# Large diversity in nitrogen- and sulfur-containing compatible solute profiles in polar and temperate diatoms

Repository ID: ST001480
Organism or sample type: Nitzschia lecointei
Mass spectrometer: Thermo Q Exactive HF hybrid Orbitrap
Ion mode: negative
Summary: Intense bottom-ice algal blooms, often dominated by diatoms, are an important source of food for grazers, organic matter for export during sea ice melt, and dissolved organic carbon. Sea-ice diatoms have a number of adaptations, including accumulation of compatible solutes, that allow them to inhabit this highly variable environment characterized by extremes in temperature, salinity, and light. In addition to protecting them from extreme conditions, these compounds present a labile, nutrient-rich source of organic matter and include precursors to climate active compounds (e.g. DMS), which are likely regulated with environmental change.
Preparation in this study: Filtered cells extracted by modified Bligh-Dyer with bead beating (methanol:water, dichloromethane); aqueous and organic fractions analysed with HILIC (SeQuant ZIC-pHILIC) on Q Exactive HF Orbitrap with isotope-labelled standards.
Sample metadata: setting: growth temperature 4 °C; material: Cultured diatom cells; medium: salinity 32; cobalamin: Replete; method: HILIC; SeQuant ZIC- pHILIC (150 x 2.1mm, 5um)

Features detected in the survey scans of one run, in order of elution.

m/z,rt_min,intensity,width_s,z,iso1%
175.062,18.54,7.4e5,4,-,-
157.051,18.54,6.6e5,12,-,-
90.009,18.54,6.6e5,7,-,-
159.067,18.54,6.3e5,4,-,-
93.008,18.54,5.9e5,5,-,-
121.040,18.54,5.7e5,5,-,-
162.067,18.54,5.6e5,4,-,-
186.078,18.54,4.5e5,4,-,-
160.051,18.54,4.4e5,9,-,-
119.024,18.54,4.2e5,11,-,-
187.062,18.54,4.2e5,3,-,-
149.046,18.54,3.9e5,7,-,-
116.024,18.54,3.9e5,5,-,-
138.066,18.54,3.9e5,4,-,-
146.035,18.54,3.7e5,3,-,-
89.013,18.54,3.6e5,11,-,-
201.078,18.54,3.5e5,3,-,-
137.035,18.54,3.5e5,12,-,-
144.056,18.54,3.4e5,13,-,-
173.046,18.54,3.2e5,19,-,-
172.062,18.54,2.8e5,13,-,-
135.055,18.54,2.6e5,11,-,-
139.050,18.54,2.6e5,9,-,-
198.078,18.54,2.5e5,34,-,-
193.073,18.54,2.1e5,10,-,-
173.083,18.54,1.9e5,7,-,-
184.063,18.54,1.4e5,11,-,-
148.952,18.54,1.1e5,11,-,-
99.008,18.54,1.1e5,11,-,-
84.008,18.55,1.3e5,17,-,-
146.024,18.55,1.1e5,8,-,-
191.019,18.55,1.0e5,18,-,-
60.869,18.60,6.5e5,7,-,-
61.027,18.60,3.4e5,32,-,-
101.060,18.61,1.3e5,19,-,-
93.008,18.63,4.3e5,5,-,-
120.019,18.63,1.1e5,6,-,-
87.019,18.64,1.5e5,43,-,-
206.952,18.64,1.3e5,18,-,-
195.086,18.66,2.5e5,27,-,-
61.005,18.66,2.4e5,15,-,-
157.012,18.66,1.4e5,19,-,-
61.009,18.66,1.3e5,14,-,-
91.021,18.67,1.5e5,25,-,-
216.089,18.69,2.0e5,21,-,-
229.062,18.69,1.9e5,31,-,-
140.046,18.69,1.2e5,10,-,-
114.935,18.71,1.5e5,32,-,-
60.869,18.72,7.4e5,7,-,-
190.073,18.74,2.3e5,19,-,-
61.998,18.74,2.1e5,6,-,-
227.486,18.74,1.8e5,27,-,-
88.003,18.74,1.6e5,5,-,-
128.034,18.74,1.4e5,36,-,-
156.077,18.77,2.1e5,23,-,-
253.077,18.80,1.9e5,33,-,-
143.107,18.80,1.6e5,55,-,-
118.040,18.83,6.4e5,6,-,-
89.013,18.83,2.6e5,10,-,-
146.072,18.83,2.4e5,42,-,-
213.084,18.83,2.4e5,32,-,-
164.046,18.83,1.8e5,14,-,-
60.869,18.84,7.1e5,8,-,-
214.080,18.84,2.1e5,9,-,-
271.075,18.84,1.4e5,21,-,-
183.067,18.84,1.3e5,9,-,-
174.101,18.84,1.2e5,19,-,-
61.017,18.86,6.7e5,5,-,-
188.954,18.86,1.4e5,14,-,-
227.482,18.87,2.2e5,36,-,-
94.029,18.87,2.1e5,10,-,-
213.074,18.87,2.0e5,15,-,-
196.057,18.87,1.4e5,24,-,-
61.002,18.89,3.8e5,5,-,-
178.060,18.89,1.3e5,28,-,-
157.012,18.90,1.0e5,7,-,-
130.040,18.92,7.6e5,7,-,-
135.055,18.92,2.1e5,7,-,-
198.078,18.92,2.1e5,12,-,-
201.078,18.92,1.4e5,16,-,-
119.060,18.92,1.4e5,11,-,-
184.062,18.92,1.3e5,12,-,-
165.078,18.92,1.2e5,9,-,-
115.003,18.92,1.1e5,5,-,-
122.024,18.92,1.0e5,10,-,-
174.078,18.92,8.6e4,10,-,-
61.017,18.93,3.7e5,23,-,-
172.062,18.93,1.8e5,30,-,-
112.998,18.93,1.4e5,59,-,-
193.073,18.93,1.2e5,5,-,-
101.060,18.93,1.0e5,6,-,-
107.024,18.95,6.8e5,4,-,-
150.066,18.95,6.4e5,6,-,-
110.035,18.95,5.9e5,5,-,-
65.997,18.95,5.7e5,5,-,-
111.055,18.95,5.2e5,4,-,-
121.040,18.95,4.3e5,12,-,-
111.019,18.95,4.1e5,4,-,-
177.078,18.95,3.3e5,6,-,-
69.008,18.95,2.9e5,6,-,-
